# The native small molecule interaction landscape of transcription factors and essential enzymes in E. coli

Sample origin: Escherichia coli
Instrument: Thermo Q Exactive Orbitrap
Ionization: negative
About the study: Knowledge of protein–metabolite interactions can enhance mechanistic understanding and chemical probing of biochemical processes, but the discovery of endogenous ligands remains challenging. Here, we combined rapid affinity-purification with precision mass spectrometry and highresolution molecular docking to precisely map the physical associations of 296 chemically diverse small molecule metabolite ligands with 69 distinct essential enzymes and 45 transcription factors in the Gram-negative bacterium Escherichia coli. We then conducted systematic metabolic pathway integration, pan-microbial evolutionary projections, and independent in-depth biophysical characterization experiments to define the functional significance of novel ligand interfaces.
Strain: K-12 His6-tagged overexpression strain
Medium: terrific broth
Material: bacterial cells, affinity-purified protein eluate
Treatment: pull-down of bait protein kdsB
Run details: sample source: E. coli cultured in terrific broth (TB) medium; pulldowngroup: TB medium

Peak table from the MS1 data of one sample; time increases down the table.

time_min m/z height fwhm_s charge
4.54 210.983 2.3e4 24 -
4.54 171.847 1.4e4 32 -
4.56 317.160 6.3e4 55 -
4.58 201.149 1.3e4 9 -
4.62 226.071 6.5e4 8 -
4.62 279.087 2.8e4 6 -
4.62 169.069 1.5e4 12 -
4.62 249.098 1.4e4 15 -
4.64 125.899 7.1e4 27 -
4.64 207.138 6.3e4 26 -
4.64 451.255 2.7e4 22 -
4.64 144.054 1.7e4 14 -
4.64 226.108 1.7e4 22 -
4.64 133.065 1.6e4 27 -
4.66 228.160 1.2e5 8 -
4.66 257.175 1.8e4 9 -
4.66 255.160 1.5e4 13 -
4.68 245.139 1.4e4 10 -
4.68 271.082 1.4e4 13 -
4.71 165.058 1.2e5 8 -
4.71 281.139 1.5e4 27 -
4.71 330.308 1.5e4 5 -
4.71 133.066 1.4e4 12 -
4.73 116.938 1.7e4 8 -
4.73 281.160 1.5e4 19 -
4.75 359.171 1.6e4 41 -
4.75 355.340 1.3e4 10 -
4.75 148.039 1.2e4 9 -
4.77 125.899 7.6e4 13 -
4.77 182.008 5.2e4 8 -
4.77 391.197 2.4e4 105 -
4.77 233.924 2.4e4 127 -
4.77 149.951 2.0e4 24 -
4.77 271.155 1.8e4 29 -
4.77 207.102 1.6e4 31 -
4.79 192.960 3.0e4 289 -
4.79 270.215 1.5e4 23 -
4.79 341.288 1.4e4 13 -
4.81 193.099 9.9e4 8 -
4.81 212.092 1.6e4 43 -
4.83 285.207 2.4e4 10 -
4.83 215.009 1.2e4 13 -
4.85 167.107 1.6e4 31 -
4.85 202.108 1.6e4 13 -
4.85 109.028 1.5e4 17 -
4.85 118.941 1.4e4 23 -
4.88 186.981 2.0e4 12 -
4.88 133.067 1.6e4 8 -
4.88 405.213 1.5e4 9 -
4.88 356.001 1.3e4 8 -
4.88 188.100 1.2e4 9 -
4.90 187.116 1.6e4 23 -
4.90 209.154 1.5e4 32 -
4.90 116.894 1.4e4 14 -
4.90 121.069 1.3e4 10 -
4.90 116.024 1.3e4 17 -
4.92 193.086 2.4e4 278 -
4.92 179.091 1.5e4 22 -
4.96 201.149 1.8e4 19 -
4.96 132.065 1.3e4 14 -
4.98 131.016 2.6e4 316 -
4.98 162.048 1.9e4 266 -
4.98 189.127 1.6e4 20 -
4.98 233.190 1.3e4 18 -
5.00 219.050 1.6e4 22 -
5.00 250.144 1.6e4 15 -
5.00 357.192 1.6e4 14 -
5.00 201.039 1.4e4 6 -
5.02 174.961 1.8e4 23 -
5.02 137.096 1.6e4 51 -
5.02 149.096 1.6e4 19 -
5.02 357.155 1.4e4 14 -
5.05 331.176 2.7e4 87 -
5.05 247.170 1.7e4 22 -
5.07 125.899 6.7e4 14 -
5.07 305.124 1.7e4 54 -
5.07 263.113 1.6e4 10 -
5.07 210.931 1.3e4 10 -
5.09 155.030 3.9e4 8 -
5.09 150.956 1.5e4 11 -
5.09 281.160 1.4e4 8 -
5.13 341.160 1.9e4 56 -
5.13 214.942 1.8e4 61 -
5.15 194.939 4.6e4 285 -
5.15 153.966 2.6e4 181 -
5.15 249.098 1.9e4 57 -
5.15 181.013 1.6e4 17 -
5.17 302.985 1.9e4 128 -
5.17 204.087 1.8e4 13 -
5.17 285.098 1.7e4 23 -
5.19 207.050 2.5e4 184 -
5.19 345.155 2.0e4 116 -
5.19 343.176 2.0e4 33 -
5.19 114.935 1.9e4 121 -
5.19 219.050 1.8e4 25 -
5.19 205.035 1.7e4 9 -
5.22 125.899 7.5e4 11 -
5.22 176.935 3.8e4 19 -
5.22 342.101 3.1e4 5 -
5.22 195.050 2.7e4 73 -
